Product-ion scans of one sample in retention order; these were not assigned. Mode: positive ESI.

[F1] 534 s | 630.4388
Minor [0-25%]: 628.492,611.945,600.421,543.377,427.302,415.284,406.316,387.217,317.201,301.226,297.084,272.696,269.736,234.172,233.164,214.148,205.140,174.155,173.013,160.094,117.088
Major [25-100%]: 621.410,272.196,231.195,173.150,116.115,115.112

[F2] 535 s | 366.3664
Minor [0-25%]: 350.351,341.059,340.173,331.333,310.311,309.144,251.240,237.107,226.203,199.032,198.937,198.087,196.861,163.141,156.172,123.061,121.104,110.100
Major [25-100%]: 366.369,228.117

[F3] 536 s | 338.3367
Minor [0-25%]: 336.325,322.326,321.169,303.304,297.328,258.865,253.967,225.154,198.178,197.081,177.156,176.097,121.096,110.076
Major [25-100%]: 338.339

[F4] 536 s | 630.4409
Major [25-100%]: 619.398,603.402,589.009,587.022,494.358,475.292,389.247,389.155,387.242,385.267,356.067,321.238,312.314,301.708,243.170,233.172,231.192,228.132,217.101,214.154,173.149,172.861,151.085,117.092,115.110,87.042

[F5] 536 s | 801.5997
Minor [0-25%]: 799.646,799.596,799.486,628.500,612.419,611.916,610.455,543.391,502.874,423.179,414.824,405.888,315.285,309.204,286.164,277.205,236.168,223.160,209.100,206.154,193.053,191.138,177.125,176.137,175.110,163.113,143.100
Major [25-100%]: 801.605,551.439,493.413,319.268,262.217,261.217,215.157,117.092,115.078

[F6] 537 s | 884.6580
Minor [0-25%]: 881.628,548.601,528.381,291.213,228.204,209.125,183.172,117.090,101.058
Major [25-100%]: 882.633,227.198

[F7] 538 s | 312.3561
Minor [0-25%]: 294.134,256.112,255.229,253.193,170.197
Major [25-100%]: 312.358

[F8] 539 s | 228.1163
Minor [0-25%]: 211.117,200.973,187.122,186.101,146.091,127.076,121.101,83.082
Major [25-100%]: 228.119

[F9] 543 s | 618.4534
Minor [0-25%]: 407.304,349.258,309.224,291.215,234.175,231.194,176.133,174.154,118.093,116.111,115.073,101.094
Major [25-100%]: 233.172,175.131,173.151,117.089,115.110

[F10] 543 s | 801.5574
Minor [0-25%]: 799.055,798.836,791.574,760.982,720.486,719.884,719.490,719.386,678.480,657.933,654.359,643.595,641.450,639.417,605.380,601.377,559.505,511.750,464.176,463.293,389.256,387.234,278.073,251.994,235.130,233.170,228.202,215.167,175.130,135.081,117.087,115.108,115.073
Major [25-100%]: 801.565,640.941,640.447

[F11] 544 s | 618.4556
Minor [0-25%]: 407.297,349.258,291.213,234.177,231.193,231.160,176.134,174.154,118.092,116.112,115.073,101.094,99.079
Major [25-100%]: 233.172,175.131,173.152,117.089,115.110

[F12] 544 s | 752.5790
Minor [0-25%]: 652.868,641.445,640.946,640.438,639.934,639.433,245.888,231.163,228.196
Major [25-100%]: 752.586,227.197

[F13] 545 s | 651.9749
Minor [0-25%]: 650.465,649.986,649.528,649.431,648.420,597.517,586.109,543.895,523.391,501.507,443.291,378.855,369.351,350.274,330.732,330.235,307.274,301.208,298.206,282.288,272.190,233.173,214.151,189.129,175.132,174.153,156.139,118.094,117.087,101.092,99.076,81.029
Major [25-100%]: 651.974,648.935,173.151,115.109

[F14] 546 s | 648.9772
Minor [0-25%]: 647.423,647.371,646.936,581.435,573.891,549.613,533.021,531.267,465.343,408.302,407.300,393.287,358.802,349.260,313.273,312.219,290.240,289.242,264.263,232.203,232.186,231.147,176.133,175.129,174.154,173.173,115.073,101.095,99.077
Major [25-100%]: 647.471,291.216,233.175,231.193,173.151,117.088,115.111

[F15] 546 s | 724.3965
Minor [0-25%]: 676.903,642.775,641.944,641.445,640.384,632.440,369.263,322.009,320.327,273.176,256.260,249.054,233.173,190.989,189.078,182.978,151.124,117.091,111.042,101.068
Major [25-100%]: 640.941,640.443

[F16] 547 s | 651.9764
Minor [0-25%]: 473.306,385.307,309.228,292.225,283.284,235.237
Major [25-100%]: 651.978,650.003,649.739,649.560,649.499,648.923,634.094,506.335,503.344,472.775,444.875,378.993,377.182,371.262,349.262,347.280,282.278,266.267,264.174,175.127,175.115,174.165,173.152,173.119,152.049,131.066,118.088,117.090,115.110,97.063

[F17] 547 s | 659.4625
Minor [0-25%]: 656.493,620.523,602.501,561.397,546.369,449.950,445.301,429.286,292.213,289.230,288.797,233.175,228.128,193.147,160.915,99.076,89.057
Major [25-100%]: 431.302,313.099,289.266,243.170,231.193,174.157,173.151,159.137,156.141,117.089,116.117,115.111,101.094,101.058,81.027

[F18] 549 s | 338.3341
Minor [0-25%]: 279.050
Major [25-100%]: 322.083,316.986,293.139,265.983,255.160,249.106,191.138,158.144,155.104,123.118,121.098,111.114,111.086,97.098

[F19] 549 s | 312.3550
Minor [0-25%]: 310.309,293.222,275.041,256.144,255.149,247.050,160.095
Major [25-100%]: 312.358

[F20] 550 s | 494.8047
Minor [0-25%]: 489.839,487.838,477.805,475.402,471.800,471.752,459.417,453.162,451.770,449.807,449.015,445.810,416.267,409.796,408.770,381.799,363.781,349.240,349.186,336.793,334.822,311.193,292.800,285.812,277.219,247.805,228.799,228.118,216.796,175.133,172.855
Major [25-100%]: 489.804,452.977,319.802,307.789,246.799

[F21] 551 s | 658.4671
Minor [0-25%]: 544.388,543.385,487.323,485.352,445.294,429.276,427.293,387.273,371.238,371.208,369.259,359.753,347.269,330.241,329.228,309.235,301.730,290.240,272.198,255.150,234.176,233.170,215.162,185.133,175.120,134.116,115.069,81.030
Major [25-100%]: 243.172,232.194,231.194,214.152,173.150,117.089,115.109,101.093

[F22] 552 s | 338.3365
Minor [0-25%]: 322.321,322.210,321.306,316.152,305.100,282.284,254.235,248.228,171.104,161.129,142.119,123.111,97.103
Major [25-100%]: 338.339,135.116

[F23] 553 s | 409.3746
Major [25-100%]: 407.195,389.183,363.308,356.919,327.308,280.915,260.855,214.992,200.873,186.905,133.090

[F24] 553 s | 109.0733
Minor [0-25%]: 109.037
Major [25-100%]: 109.074

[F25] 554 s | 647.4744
Minor [0-25%]: 645.474,465.343,407.301,349.258,291.215,234.176,231.196,174.152,173.117,157.119,118.091,116.111,115.075,101.095,99.082
Major [25-100%]: 233.173,175.130,173.152,117.089,115.110

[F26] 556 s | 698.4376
Minor [0-25%]: 698.441,695.630,695.561,695.107,694.521,691.030,668.611,665.257,636.546,621.220,591.380,514.876,507.027,480.898,411.251,399.002,372.962,347.150,342.098,332.244,291.217,289.154,273.018,270.931,210.005,190.902,182.992,173.151,168.868,115.111,87.091
Major [25-100%]: 670.464,669.964,669.468

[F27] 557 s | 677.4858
Minor [0-25%]: 674.635,674.492,671.588,630.445,539.161,508.413,485.362,466.337,437.248,425.175,411.227,408.312,407.296,386.937,377.343,368.268,367.266,350.269,347.281,291.214,289.195,252.067,209.027,177.115,175.133,174.146,173.112,118.095,116.118
Major [25-100%]: 675.934,675.441,233.177,231.195,173.153,117.090,115.111

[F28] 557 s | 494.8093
Minor [0-25%]: 493.296,477.161,473.694,457.326,456.958,396.985,361.793,274.801
Major [25-100%]: 490.816,489.811,475.392,471.799,470.979,469.805,467.810,453.792,426.790,408.786,370.770,363.784,352.818,336.812,318.791,308.815,307.802,304.796,290.797,283.794,262.122,260.858,246.804,228.122,215.788,173.867,98.978,97.104

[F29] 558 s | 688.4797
Minor [0-25%]: 686.801,685.541,679.452,677.455,657.482,656.996,522.376,518.351,407.291,377.255,371.237,347.282,302.081,301.216,299.249,298.742,276.209,272.203,243.174,233.166,232.196,214.150,175.157,175.132,174.154,137.106,131.106,118.092,117.085,101.092
Major [25-100%]: 521.384,231.188,173.150,115.109

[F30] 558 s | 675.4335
Minor [0-25%]: 671.954,657.493,460.944,317.280,252.190,250.065,247.047,164.041,101.095
Major [25-100%]: 673.373,671.471,647.950,632.452,626.504,543.375,523.816,521.383,521.263,465.343,425.232,422.437,408.312,365.282,365.144,349.261,314.772,291.220,234.175,203.162,193.015,175.131,173.152,131.070,117.091,115.109,99.081

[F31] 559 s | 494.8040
Minor [0-25%]: 479.446,471.770,331.814,303.781,274.800,190.870,182.016
Major [25-100%]: 490.829,490.809,489.838,489.808,472.762,471.801,469.799,469.118,453.779,447.782,424.793,408.787,406.791,388.786,386.811,363.785,318.788,294.792,291.799,291.092,289.783,287.802,240.810,236.876,235.788,228.114,217.808,141.963,80.948

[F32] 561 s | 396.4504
Minor [0-25%]: 379.086,357.220,357.187,344.804,305.124,304.931,282.225,271.107,270.009,251.236,244.069,233.896,233.123,229.123,228.268,228.120,214.223,115.959,111.918
Major [25-100%]: 396.456

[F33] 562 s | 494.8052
Minor [0-25%]: 492.497,472.719,469.795,413.866,413.334,408.786,405.814,379.802,361.793,320.996,303.966,298.178,276.781
Major [25-100%]: 493.243,490.796,489.809,487.816,478.862,471.794,470.814,453.786,410.796,369.793,363.789,359.303,358.168,351.258,318.895,318.789,316.794,308.793,271.797,260.869,254.915,205.110,95.083

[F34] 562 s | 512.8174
Minor [0-25%]: 509.591,497.370,488.874,471.077,434.321,433.179,431.979,426.808,406.800,328.989,327.217,307.191,273.006,237.892,190.892
Major [25-100%]: 511.279,489.811,469.318,406.979,360.145,336.800,333.969,273.793,262.851,256.985,256.907,255.006,251.826

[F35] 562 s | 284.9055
Minor [0-25%]: 266.717,253.904,233.897,229.118,217.882,202.867,188.113,126.963
Major [25-100%]: 279.895,261.892,256.914,245.883,244.885,243.891,228.118,215.889,207.864,197.188,192.874,186.111

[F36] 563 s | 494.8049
Minor [0-25%]: 489.766,455.780,453.774,451.784,373.767,358.792,331.821,322.006,318.756,304.193,260.035,246.805,244.790,216.788,215.796,135.117
Major [25-100%]: 493.261,489.813,487.799,471.809,469.804,449.113,447.795,429.278,424.814,424.779,408.783,363.790,337.797,319.802,318.796,316.795,287.796,228.114,155.016,98.981

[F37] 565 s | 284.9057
Minor [0-25%]: 279.911,279.891,272.913,238.873,232.852,230.869,225.879,220.872,210.876,199.088,194.863,98.961
Major [25-100%]: 261.892,243.889,240.136,233.894,228.117,220.891,215.887,175.862,123.115

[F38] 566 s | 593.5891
Minor [0-25%]: 591.983,591.409,590.731,589.734,560.138,553.444,544.779,537.306,511.925,385.366,367.970,355.083,328.330,327.397,327.336,312.301,311.240,309.328,282.274,266.784,264.268,239.792,233.169,223.057,221.081,183.143,95.084
Major [25-100%]: 593.593,311.308,310.307

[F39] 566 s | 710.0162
Minor [0-25%]: 707.623,707.541,706.476,700.972,666.436,546.367,542.219,523.407,447.303,383.136,328.059,300.125,289.245,139.989
Major [25-100%]: 710.019,708.035,707.485,707.182,706.978,688.472,663.489,663.443,551.315,496.257,440.208,439.207,327.069,291.235,243.143,231.190,221.227,193.143,175.134,173.153,117.087,101.098

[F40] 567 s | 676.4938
Minor [0-25%]: 523.386,465.335,425.301,407.300,349.258,290.236,234.176,231.194,215.158,176.133,174.154,159.136,157.123,116.116,115.076,101.097,87.043
Major [25-100%]: 291.214,233.173,175.130,173.152,117.090,115.110

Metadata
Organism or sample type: Homo sapiens
Instrument: maXis
Preparation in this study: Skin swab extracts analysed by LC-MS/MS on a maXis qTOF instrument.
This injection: material: skin swab extract
Dataset: skin swabs
Tags: skin swabs, lesions
Accession: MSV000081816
